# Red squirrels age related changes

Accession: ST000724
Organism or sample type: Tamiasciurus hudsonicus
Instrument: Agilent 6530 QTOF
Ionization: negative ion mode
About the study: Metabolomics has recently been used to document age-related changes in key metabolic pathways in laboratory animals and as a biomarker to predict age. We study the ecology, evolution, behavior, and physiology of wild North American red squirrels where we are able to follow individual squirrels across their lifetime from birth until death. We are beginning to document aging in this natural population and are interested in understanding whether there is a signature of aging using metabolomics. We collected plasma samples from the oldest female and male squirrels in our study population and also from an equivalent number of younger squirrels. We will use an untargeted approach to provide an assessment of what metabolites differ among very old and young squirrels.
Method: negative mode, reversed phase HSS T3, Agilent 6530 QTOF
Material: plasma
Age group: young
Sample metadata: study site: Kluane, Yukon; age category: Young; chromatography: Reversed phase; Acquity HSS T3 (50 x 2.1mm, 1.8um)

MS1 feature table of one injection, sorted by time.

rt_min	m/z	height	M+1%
1.29	261.865	1.3e3	-
1.29	169.047	1.3e3	-
1.30	171.040	2.8e3	-
1.30	125.020	2.2e3	-
1.30	263.862	1.3e3	-
1.30	238.889	1.2e3	-
1.31	139.000	1.6e3	-
1.31	395.094	1.4e3	-
1.31	202.050	1.2e3	-
1.32	205.039	2.2e3	-
1.32	176.975	2.0e3	-
1.33	216.042	3.2e3	-
1.33	188.056	2.8e3	-
1.33	159.029	1.8e3	-
1.33	360.128	1.3e3	-
1.33	99.009	1.1e3	-
1.34	174.977	5.4e3	-
1.34	383.122	4.9e3	17
1.34	300.015	4.5e3	-
1.34	257.028	3.9e3	-
1.34	342.056	2.3e3	-
1.34	281.856	1.2e3	-
1.35	248.053	6.9e3	14
1.35	238.025	4.7e3	-
1.35	361.091	4.2e3	22
1.35	185.007	3.4e3	-
1.35	320.075	2.5e3	-
1.35	306.054	2.2e3	-
1.35	385.102	1.3e3	-
1.36	279.857	3.0e3	-
1.36	240.024	1.2e3	-
1.36	316.039	1.2e3	-
1.36	230.996	1.9e3	-
1.36	306.980	1.6e3	-
1.37	136.991	3.7e3	-
1.37	328.962	1.6e3	-
1.37	269.083	1.4e3	-
1.38	341.029	6.1e3	-
1.38	311.049	1.6e3	-
1.39	257.819	3.6e3	-
1.39	333.093	3.2e3	-
1.39	140.986	1.3e3	-
1.40	403.903	1.5e3	-
1.41	194.927	2.5e3	-
1.41	260.026	2.3e3	-
1.41	313.906	1.3e3	-
1.41	134.865	1.3e3	-
1.41	347.110	2.7e3	-
1.41	335.060	1.6e3	-
1.41	156.915	1.5e3	-
1.43	147.028	3.6e3	-
1.44	283.104	3.6e3	-
1.44	162.996	3.4e3	-
1.44	304.061	1.1e3	-
1.44	172.032	1.1e3	-
1.45	255.822	3.7e3	-
1.45	290.934	2.8e3	-
1.45	393.102	1.6e3	-
1.45	227.904	1.4e3	-
1.46	297.056	1.8e3	-
1.46	287.031	1.3e3	-
1.46	142.050	1.8e3	-
1.46	227.074	1.8e3	-
1.46	255.961	1.2e3	-
1.46	202.073	1.2e3	-
1.47	197.025	1.1e3	-
1.49	145.058	2.7e3	-
1.49	167.034	1.1e3	-
1.51	157.017	1.3e3	-
1.52	139.016	2.3e3	-
1.52	233.008	1.1e3	-
1.53	292.926	4.3e3	-
1.53	231.047	2.4e3	-
1.53	207.083	2.2e3	-
1.53	389.187	2.0e3	-
1.53	269.082	1.3e3	-
1.53	172.058	1.2e3	-
1.53	324.102	1.1e3	-
1.54	73.030	6.9e3	-
1.54	304.053	2.2e3	-
1.54	254.952	1.7e3	-
1.54	304.092	1.7e3	-
1.54	383.108	1.5e3	-
1.54	294.922	1.5e3	-
1.54	310.145	1.4e3	-
1.54	141.010	1.1e3	-
1.55	256.115	6.5e3	-
1.55	239.021	1.9e3	-
1.55	216.042	1.5e3	-
1.56	133.013	1.6e3	-
1.56	256.955	1.4e3	-
1.56	115.039	1.4e3	-
1.56	199.027	1.3e3	-
1.56	165.034	1.2e3	-
1.56	269.080	1.6e3	-
1.57	359.098	1.3e3	-
1.57	199.071	1.2e3	-
1.59	266.059	1.8e3	-
1.59	242.094	1.4e3	-
1.60	164.835	5.4e3	-
1.60	165.037	3.0e3	-
1.61	290.930	4.3e3	-
1.61	255.959	4.1e3	-
1.61	174.078	3.2e3	-
1.61	133.049	2.0e3	-
1.61	351.078	1.2e3	-
1.61	188.047	4.1e3	-
1.61	205.035	3.4e3	-
1.61	250.035	3.0e3	17
1.61	304.059	2.3e3	-
1.61	462.240	1.5e3	-
1.61	207.051	1.5e3	-
1.61	260.047	1.4e3	-
1.61	256.026	1.2e3	-
1.61	377.149	1.1e3	-
1.62	283.162	3.5e3	-
1.62	181.061	3.1e3	-
1.62	257.956	2.8e3	-
1.62	226.074	2.1e3	-
1.62	145.054	2.0e3	-
1.62	310.149	1.9e3	-
1.62	204.085	1.7e3	-
1.62	351.150	1.6e3	-
1.62	361.106	1.3e3	-
1.63	154.014	4.1e3	14
1.63	265.990	1.4e3	-
1.63	158.846	1.2e3	-
1.64	276.017	1.4e3	-
1.64	333.993	1.2e3	-
1.71	259.816	2.4e3	-
1.71	187.026	1.9e3	-
1.71	199.804	5.3e3	-
1.72	257.819	6.9e3	-
1.72	197.050	3.9e3	-
1.72	128.054	3.5e3	-
1.72	273.072	2.9e3	-
1.72	910.268	1.7e3	34
1.72	227.067	1.6e3	-
1.74	201.802	1.1e3	-
1.76	269.083	1.3e3	-
1.81	227.905	2.8e3	-
1.81	229.902	2.1e3	-
1.82	371.120	2.2e3	25
1.82	219.077	1.9e3	-
1.82	393.100	1.7e3	-
1.84	215.885	1.6e3	-
1.85	203.055	2.5e3	-
1.86	318.061	1.4e3	-
1.86	397.032	1.3e3	-
1.86	219.992	1.3e3	-
1.86	429.913	1.2e3	-
1.87	387.022	6.7e3	13
1.87	282.084	4.4e3	-
1.87	557.136	4.0e3	22
1.87	357.102	2.3e3	-
1.87	593.113	1.7e3	-
1.87	615.096	1.3e3	37
1.87	393.017	1.3e3	-
1.87	427.914	1.1e3	-
1.88	403.048	2.6e3	-
1.88	379.085	1.5e3	-
1.88	292.141	1.4e3	-
1.91	129.019	1.8e3	-
1.91	160.044	5.7e3	-
1.91	228.033	1.2e3	-
1.92	208.973	1.4e3	-
1.92	292.138	1.3e3	-
1.93	190.928	1.5e3	-
1.94	208.970	1.2e3	-
1.95	213.889	2.2e3	-
1.95	154.014	1.5e3	-
1.95	186.930	1.1e3	-
2.00	205.839	2.5e3	-
2.00	207.836	2.1e3	-
2.04	210.072	1.1e3	-
2.07	102.956	1.3e3	-
2.08	180.972	1.3e3	-
2.11	131.035	5.2e3	7
2.11	203.056	3.3e3	-
2.14	145.051	5.3e3	17
2.14	213.036	1.2e3	-
2.15	87.009	1.2e3	-
2.16	174.956	3.8e3	-
2.21	142.051	5.1e3	-
2.21	129.019	1.1e3	-
2.23	275.064	2.9e3	-
2.24	190.050	4.2e3	-
2.24	265.037	1.1e3	-
2.25	147.065	1.4e3	-
2.27	117.055	3.8e3	-
2.28	253.067	1.1e3	-
2.31	183.027	5.4e3	10
2.31	71.051	1.2e3	-
2.32	180.973	1.2e3	-
2.33	253.069	1.4e3	-
2.33	275.881	1.1e3	-
2.34	172.998	3.0e3	-
2.34	234.987	1.4e3	-
2.35	174.992	1.7e3	-
2.35	133.050	1.4e3	-
